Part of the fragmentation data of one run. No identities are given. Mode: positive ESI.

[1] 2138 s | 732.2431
184.0077 100
223.0705 8
224.0505 6
283.2585 8
297.1093 8
355.1730 7
356.1227 9
357.1343 24
371.1359 23
372.1246 14
373.1464 24
429.0606 32
430.1599 20
431.0907 51
445.1102 29
446.1439 24
447.1270 45
521.3308 6
653.0918 12
669.2633 38
714.6407 7
715.6165 6

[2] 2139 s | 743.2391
184.0608 33
195.0014 64
431.2880 72
433.3522 30
524.3436 33
525.3318 26
553.4046 28
570.7146 35
571.6287 57
602.5455 24
603.4834 36
630.0184 25
635.6663 25
645.5392 98
655.9500 25
669.5461 26
680.7612 32
683.5164 83
684.5825 75
685.5885 28
700.8770 26
725.4932 100

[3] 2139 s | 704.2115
184.0705 100
185.0627 30
206.9502 17
283.0676 18
297.1587 22
299.0057 13
371.1223 22
429.2746 24
430.0963 19
431.1346 55
445.2892 35
446.1131 28
447.1468 57
644.6166 24
648.3033 22
653.2592 20
659.6542 28
662.3069 14
669.0917 94
669.8139 22
685.7586 32
686.6386 65

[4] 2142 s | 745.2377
181.1646 18
184.1194 63
194.9794 17
355.3636 22
431.1090 22
463.4203 17
488.4123 20
489.8839 25
544.6344 16
572.2047 19
579.9904 17
604.6512 26
626.1482 24
646.6888 21
647.6332 32
682.6471 26
685.5946 94
686.5782 47
689.6006 21
726.6727 43
727.6616 100
728.3984 26

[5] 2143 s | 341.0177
81.0793 10
109.1295 7
123.1208 11
137.0501 9
157.0935 7
193.1867 9
209.1324 8
255.1512 7
257.1328 6
267.1545 28
278.1906 10
281.2437 74
282.9276 17
284.2718 9
285.3304 20
295.2201 25
296.1286 11
299.2788 40
305.3050 30
323.2925 100
324.8392 65
326.0056 38

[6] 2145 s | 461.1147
99.1057 11
113.1413 8
141.1713 14
155.1837 16
238.1332 9
239.0345 8
255.1322 16
289.0334 30
303.1516 18
307.0535 11
321.2230 10
341.4232 21
345.2377 9
387.2217 13
398.3570 19
401.1523 19
405.1711 25
415.2040 16
416.3325 19
425.4419 9
429.1266 43
443.3511 100

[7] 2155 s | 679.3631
184.0312 31
403.2791 15
492.2918 11
494.4965 14
524.6689 11
563.8370 14
571.5694 14
593.3404 12
594.5469 13
597.1445 22
602.6099 13
603.3975 11
616.3858 17
617.4761 12
619.5696 40
621.3816 31
623.4797 20
634.7611 13
644.5647 19
646.5134 11
661.5713 100
662.5848 39

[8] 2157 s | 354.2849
103.0428 100
175.0547 77
266.9899 14
309.2088 7
336.1856 8
337.1940 40

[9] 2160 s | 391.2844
113.1088 40
148.9382 99
166.9872 19
233.1570 2
261.0287 25
279.1010 100
373.3246 6
374.3737 3

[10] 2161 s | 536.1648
147.0657 5
149.0449 63
167.0553 12
221.0842 12
223.0635 12
225.0430 6
239.0948 6
281.0513 87
299.0619 100
326.9654 9
341.0177 12
344.9762 27
355.0690 3
359.0288 14
415.0367 39

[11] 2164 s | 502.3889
257.1235 3
281.0646 4
313.1345 30
369.1862 17
370.2464 39
410.3808 3
414.3943 4
415.1266 2
425.2184 6
426.2795 100
426.9421 5
439.3321 5
455.2808 10
457.3051 5
484.4146 6
485.3612 12
502.3924 4

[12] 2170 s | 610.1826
149.0449 17
167.0556 3
221.0842 29
225.0429 3
239.0947 13
266.9987 5
281.0512 15
285.0098 28
299.0618 20
344.9760 5
355.0699 100
400.9847 12
415.0367 11
418.9954 7

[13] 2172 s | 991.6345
363.1854 30
461.3102 17
501.9409 19
600.4333 24
692.4840 16
713.7128 22
759.8752 20
816.7086 28
851.5348 31
855.7385 28
870.5100 38
871.6342 23
874.6345 17
875.8057 39
885.9742 31
904.6711 34
906.4512 91
907.5406 37
928.7217 24
934.0798 26
973.6890 100
974.3234 16

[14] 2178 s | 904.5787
563.3491 12
598.6229 13
599.6376 84
644.7584 11
645.5260 29
716.6432 9
719.7205 17
742.8987 13
786.6063 9
798.9541 12
816.6467 55
817.5193 100
818.6396 35
837.0187 9
844.9332 10
859.5192 9
868.7931 16
870.3472 15
872.5709 16
886.4790 55
887.9102 18
904.5785 67

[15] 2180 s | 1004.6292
253.1124 28
583.4480 25
672.2054 32
778.6454 29
801.6548 25
809.9183 37
817.2876 40
819.8990 32
884.5208 47
885.6031 25
906.4023 43
914.4948 35
917.6444 100
922.2344 36
942.5046 53
945.9849 32
960.4841 28
968.4536 38
969.1608 58
974.6335 49
984.4518 34
986.7377 97

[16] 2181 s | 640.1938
281.1092 73
297.0972 67
299.0324 15
355.1293 33
371.1217 57
373.0763 14
445.0301 14
455.4702 25
503.2660 21
535.1464 44
559.6010 10
576.4484 9
577.2968 29
580.4591 10
582.4249 14
583.2790 32
584.4840 10
593.7429 13
595.0875 100
621.4587 21
622.4465 46
623.5058 23

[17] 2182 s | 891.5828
388.3199 22
505.2561 27
507.2921 24
590.2405 46
607.1512 27
608.2527 18
622.2779 53
628.4119 29
646.3172 42
684.5465 20
706.7145 100
716.4348 20
730.3912 22
772.4554 55
803.5908 52
804.6177 49
828.6459 65
831.5724 22
832.6636 15
860.8101 15
873.5332 47
874.8579 18

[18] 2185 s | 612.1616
149.0447 30
221.0837 32
222.0834 8
223.0802 11
239.0943 16
241.0900 6
267.0000 6
281.0519 17
282.0522 6
283.0461 10
285.0095 32
286.0094 11
287.0066 28
299.0609 21
300.0612 7
301.0590 16
355.0694 56
356.0702 30
357.0674 100
402.9826 14
417.0354 11
420.9930 8

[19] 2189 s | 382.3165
103.0754 100
112.0545 4
121.0880 5
131.8850 5
206.0259 4
206.9535 4
328.9510 5
348.6547 4
375.3502 4

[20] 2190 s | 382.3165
103.0480 100
175.0199 67
227.1649 3
283.2268 3
284.7578 2
322.2927 3
323.2818 4
324.1608 3
336.3371 3
337.2849 15
346.3565 3
347.2429 3
364.3282 29
365.2877 13

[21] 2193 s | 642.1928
281.0049 52
282.9538 35
296.9675 35
298.9757 43
300.9759 14
355.2023 16
357.0892 34
371.0197 25
372.0132 19
373.0705 26
375.0706 17
537.1970 21
538.2485 13
565.0492 12
579.4264 32
582.3668 16
596.4193 19
597.2412 100
605.4895 11
623.3826 25
624.3815 43
625.4417 13

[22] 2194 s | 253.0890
59.0694 47
123.1213 4
125.0663 2
137.1772 3
147.0377 4
153.1745 3
155.0811 3
165.1960 4
168.9151 11
175.0806 4
179.1686 2
193.1367 21
195.0311 65
197.0765 13
207.2216 11
209.1995 3
210.9100 94
211.8799 7
217.1826 17
225.2396 3
235.1422 100
236.0883 7

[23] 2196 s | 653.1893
201.1557 11
227.1686 12
341.3591 18
349.2162 13
369.3011 19
391.1222 20
447.2349 67
468.3305 27
535.8140 12
563.4398 11
579.5004 18
589.5415 22
590.4547 16
593.5172 22
595.4514 30
596.1846 11
597.3576 34
607.5485 15
608.5775 26
634.5973 35
635.4532 100
636.4841 14

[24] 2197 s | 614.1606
281.0945 15
283.0070 14
297.2065 9
298.1315 6
299.0095 22
301.0591 5
355.1203 9
356.1521 7
357.1075 21
358.1308 14
359.0391 12
371.1607 8
372.4098 5
373.1039 18
375.1714 5
533.4203 8
551.4922 7
556.2167 6
569.5074 7
595.4587 8
596.9643 100
597.7296 9

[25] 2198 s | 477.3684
195.0775 3
303.1225 3
341.2125 3
345.3153 4
347.2375 6
375.3082 3
396.3520 5
398.1398 2
403.2351 8
414.2844 5
415.3226 4
417.2800 7
418.2398 5
419.3153 13
420.4207 3
421.2413 4
431.4042 9
432.3804 100
433.1668 3
459.3998 44
460.3277 25
461.1330 3

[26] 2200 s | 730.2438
146.9953 4
166.0173 4
166.1906 5
170.8695 4
177.9250 3
184.0730 100
195.0021 6
209.1293 4
211.8106 4
215.7706 4
277.2173 10
350.3773 5
355.0676 12
355.8363 5
413.4446 4
514.4982 4
542.4616 3
589.4816 14
595.8921 4
708.1088 4

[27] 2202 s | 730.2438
184.1145 10
207.0746 4
223.0684 12
281.0185 20
297.0577 8
314.7374 5
355.0628 37
371.1192 50
429.0988 61
445.1383 100
446.1724 5
503.2498 4
519.1035 14
545.5469 5
589.5317 45
651.1808 5
666.7540 8
667.4028 35
670.4817 9
671.6224 5
685.7581 4
712.5485 14

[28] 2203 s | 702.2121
254.1665 14
364.3480 18
371.2121 16
390.3887 13
429.1542 18
445.1775 38
463.2401 14
503.5156 24
517.5499 50
543.3503 14
604.6492 14
616.3685 20
639.3816 15
640.4878 19
644.4273 47
646.4722 27
650.5732 18
657.4860 26
666.9912 29
683.5619 61
684.5380 100
685.5371 72

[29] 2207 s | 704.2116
184.0613 100
185.0319 10
369.3986 8
447.2028 9
486.3742 14
519.4202 16
561.2434 7
574.4736 10
606.3047 10
617.3153 10
620.1232 8
623.2008 7
644.6184 14
646.6068 18
647.4233 15
648.3690 21
659.5356 16
674.4532 10
685.8434 34
686.7199 27
687.5455 11
695.5194 10

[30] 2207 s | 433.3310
98.9842 100
149.0232 21
186.9955 2
208.9529 17
210.9501 20
238.9997 4
244.9967 3
313.2738 3
320.9174 3
377.0898 3

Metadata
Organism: Mus musculus
Instrument: LTQ Orbitrap Velos Pro
Preparation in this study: Lung homogenized in ammonium bicarbonate; MPLEx chloroform/methanol extraction, lipid (organic) phase analysed by LC-MS/MS on LTQ Orbitrap Velos Pro, positive mode.
Run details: time: 1 days; material: lung; method: lipidomics LC-MS/MS positive mode, LTQ Orbitrap Velos Pro
Project: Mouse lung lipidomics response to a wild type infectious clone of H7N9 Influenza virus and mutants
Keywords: omics, lipidomics, H7N9
